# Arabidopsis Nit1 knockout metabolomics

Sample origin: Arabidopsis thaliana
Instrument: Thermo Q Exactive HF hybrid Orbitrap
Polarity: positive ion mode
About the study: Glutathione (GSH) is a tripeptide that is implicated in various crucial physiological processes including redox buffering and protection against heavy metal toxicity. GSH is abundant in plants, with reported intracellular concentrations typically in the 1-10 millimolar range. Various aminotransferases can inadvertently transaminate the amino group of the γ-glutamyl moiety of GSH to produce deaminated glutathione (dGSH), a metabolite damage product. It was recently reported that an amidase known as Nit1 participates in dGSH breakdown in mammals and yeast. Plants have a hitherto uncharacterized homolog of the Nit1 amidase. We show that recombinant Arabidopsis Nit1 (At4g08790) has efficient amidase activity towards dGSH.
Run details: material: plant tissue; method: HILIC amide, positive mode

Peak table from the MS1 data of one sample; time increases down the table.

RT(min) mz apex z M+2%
5.29 314.181 8.2e6 1 2
5.29 538.193 1.4e6 1 -
5.29 269.102 1.1e6 1 -
5.30 162.095 7.0e6 1 4
5.30 96.045 6.1e6 1 -
5.30 324.148 2.5e6 1 -
5.30 275.110 1.1e6 - -
5.30 428.160 8.9e5 1 -
5.31 335.111 1.5e6 - -
5.31 350.127 1.3e6 - -
5.31 158.027 5.0e6 - -
5.32 208.083 2.5e6 1 9
5.32 370.136 2.4e6 1 7
5.33 66.116 1.8e6 - -
5.33 68.130 1.6e6 - -
5.34 169.257 6.7e6 1 -
5.34 346.150 3.0e6 1 -
5.34 513.121 2.2e6 1 -
5.34 520.341 2.0e6 1 -
5.34 84.126 1.1e6 - -
5.34 170.140 7.2e6 1 -
5.34 294.098 2.9e6 1 -
5.34 225.149 1.1e6 - -
5.34 114.092 8.9e5 - -
5.35 464.213 3.2e6 1 -
5.35 496.340 2.4e6 1 -
5.35 84.045 1.9e6 - -
5.36 118.032 3.3e6 - -
5.36 319.137 2.7e6 - -
5.36 518.325 1.9e6 1 -
5.36 76.076 1.8e6 - -
5.36 485.143 1.7e6 - -
5.36 319.079 1.4e6 1 -
5.36 358.091 1.1e6 - -
5.36 474.234 9.1e5 1 -
5.36 127.073 9.0e5 - -
5.37 303.105 2.1e6 1 -
5.38 298.150 5.4e6 1 -
5.38 102.128 3.5e6 - -
5.38 232.130 2.2e6 1 -
5.39 99.055 4.5e6 1 -
5.39 81.045 1.8e6 - -
5.39 101.060 1.7e6 1 -
5.40 134.081 5.4e6 1 -
5.40 144.066 1.9e6 1 -
5.40 311.151 1.1e6 - -
5.41 247.075 3.1e6 1 5
5.41 91.054 9.2e5 - -
5.41 220.108 9.1e5 - -
5.41 428.156 1.1e6 1 -
5.41 496.341 1.1e6 1 -
5.42 310.147 6.6e6 - -
5.42 531.129 6.4e6 1 5
5.42 191.049 6.0e6 1 5
5.42 104.107 5.1e6 - -
5.42 385.125 3.4e6 1 -
5.42 719.123 3.1e6 1 18
5.42 703.149 3.0e6 1 9
5.42 488.140 1.5e6 1 -
5.42 518.325 1.2e6 - -
5.44 90.091 2.6e6 - -
5.45 698.194 7.8e6 1 9
5.45 399.140 6.1e6 1 -
5.45 89.526 4.2e6 - -
5.45 175.039 4.1e6 1 -
5.45 499.106 3.6e6 1 -
5.45 147.044 3.3e6 1 -
5.45 89.528 2.6e6 - -
5.45 807.345 2.6e6 1 -
5.45 91.054 2.6e6 1 -
5.45 366.178 2.1e6 1 -
5.45 340.079 2.0e6 - -
5.45 234.124 1.9e6 1 -
5.45 154.086 1.9e6 - -
5.45 482.079 1.4e6 - -
5.46 119.049 1.9e6 - -
5.46 225.076 1.9e6 - -
5.46 174.055 1.1e6 - -
5.46 92.037 1.0e6 - -
5.46 175.148 9.2e5 - -
5.46 270.155 4.9e6 - -
5.46 253.128 3.5e6 - -
5.46 163.087 1.4e6 - -
5.46 120.066 1.2e6 - -
5.46 306.109 1.2e6 - -
5.46 161.100 8.9e5 - -
5.47 126.066 2.0e6 - -
5.48 307.177 3.3e6 1 -
5.49 90.091 8.2e6 1 -
5.49 457.207 2.5e6 1 -
5.49 127.123 1.5e6 - -
5.50 344.117 5.4e6 1 -
5.50 118.065 2.6e6 1 -
5.50 148.079 2.0e6 - -
5.50 402.213 1.6e6 1 -
5.50 85.029 1.3e6 - -
5.50 474.234 1.2e6 1 -
5.50 163.060 1.1e6 - -
5.50 130.065 1.1e6 - -
5.50 434.203 9.8e5 1 -
5.50 97.029 9.5e5 - -
5.51 176.056 7.7e6 1 -
5.51 158.027 5.4e6 - -
5.51 96.081 4.2e6 1 -
5.51 453.104 3.6e6 1 14
5.51 145.050 2.2e6 - -
5.51 316.139 2.0e6 - -
5.51 436.077 1.4e6 - -
5.52 229.107 2.4e6 1 -
5.52 406.171 1.5e6 1 -
5.52 328.161 1.4e6 - -
5.52 647.272 6.3e6 1 8
5.52 428.156 4.6e6 1 -
5.52 148.079 4.6e6 1 -
5.52 252.087 1.1e6 - -
5.52 395.131 9.2e5 - -
5.53 310.132 1.3e6 - -
5.53 307.123 1.0e6 - -
5.54 159.051 5.6e6 - -
5.54 352.197 3.6e6 1 -
5.54 544.276 3.2e6 1 -
5.54 74.071 1.9e6 - -
5.54 87.074 1.6e6 - -
5.54 407.203 1.3e6 - -
5.55 362.145 5.9e6 1 -
5.55 191.143 5.9e6 1 -
5.55 301.158 2.5e6 - -
5.55 113.023 2.2e6 - -
5.55 275.077 1.8e6 - -
5.55 116.107 1.5e6 - -
5.55 116.046 9.8e5 - -
5.55 534.416 9.0e5 - -
5.55 127.123 3.6e6 - -
5.55 479.189 1.4e6 - -
5.55 495.164 1.4e6 - -
5.55 283.238 9.6e5 - -
5.56 87.075 1.8e6 - -
5.56 84.081 1.2e6 - -
5.56 233.132 1.0e6 - -
5.57 89.073 6.2e6 - -
5.57 102.128 2.7e6 - -
5.57 89.094 1.9e6 - -
5.57 88.304 1.9e6 - -
5.57 87.849 1.8e6 - -
5.57 382.171 1.5e6 - -
5.57 429.174 1.3e6 - -
5.57 424.218 1.2e6 - -
5.57 322.169 8.9e5 - -
5.58 245.150 1.4e6 - -
5.58 318.203 9.4e5 - -
5.58 231.134 1.3e6 - -
5.58 461.145 1.3e6 - -
5.58 92.037 1.1e6 - -
5.59 129.102 2.9e6 - -
5.59 131.095 1.9e6 - -
5.59 88.303 1.6e6 - -
5.59 87.849 1.6e6 - -
5.60 146.064 6.8e6 - -
5.60 333.059 2.0e6 1 -
5.60 538.133 1.7e6 1 -
5.60 297.058 9.0e5 - -
5.61 303.085 7.6e6 1 6
5.61 379.043 6.0e6 1 -
5.61 287.110 4.9e6 1 -
5.61 374.076 4.8e6 1 15
5.61 412.032 3.1e6 1 -
5.61 212.023 3.1e6 - -
5.61 396.059 2.5e6 1 11
5.61 184.145 1.2e6 - -
5.61 85.029 1.1e6 - -
5.62 312.129 6.1e6 1 2
5.62 229.107 2.7e6 1 -
5.62 163.060 1.1e6 - -
5.63 310.186 1.3e6 1 -
5.63 491.167 1.3e6 1 -
5.63 368.192 1.2e6 1 -
5.64 179.074 2.4e6 1 -
5.64 161.063 1.8e6 - -
5.64 118.086 1.7e6 - -
5.64 363.069 1.3e6 1 -
5.64 386.145 1.2e6 1 -
5.64 445.148 1.0e6 - -
5.64 466.294 4.5e6 1 -
5.64 219.153 4.0e6 1 2
5.64 511.158 2.3e6 1 7
5.64 444.244 1.4e6 1 -
5.64 345.130 1.1e6 1 -
5.64 190.098 9.6e5 - -
5.67 146.064 6.6e6 - -
5.67 156.113 5.3e6 1 2
5.67 134.118 1.8e6 1 -
5.67 268.104 1.4e6 - -
5.67 495.184 1.2e6 1 -
5.67 430.157 1.0e6 1 14
5.67 584.239 9.7e5 1 -
5.67 113.054 6.4e6 1 -
5.67 113.048 1.6e6 - -
5.67 224.091 9.9e5 - -
5.68 495.163 2.0e6 1 10
5.68 479.190 1.3e6 1 -
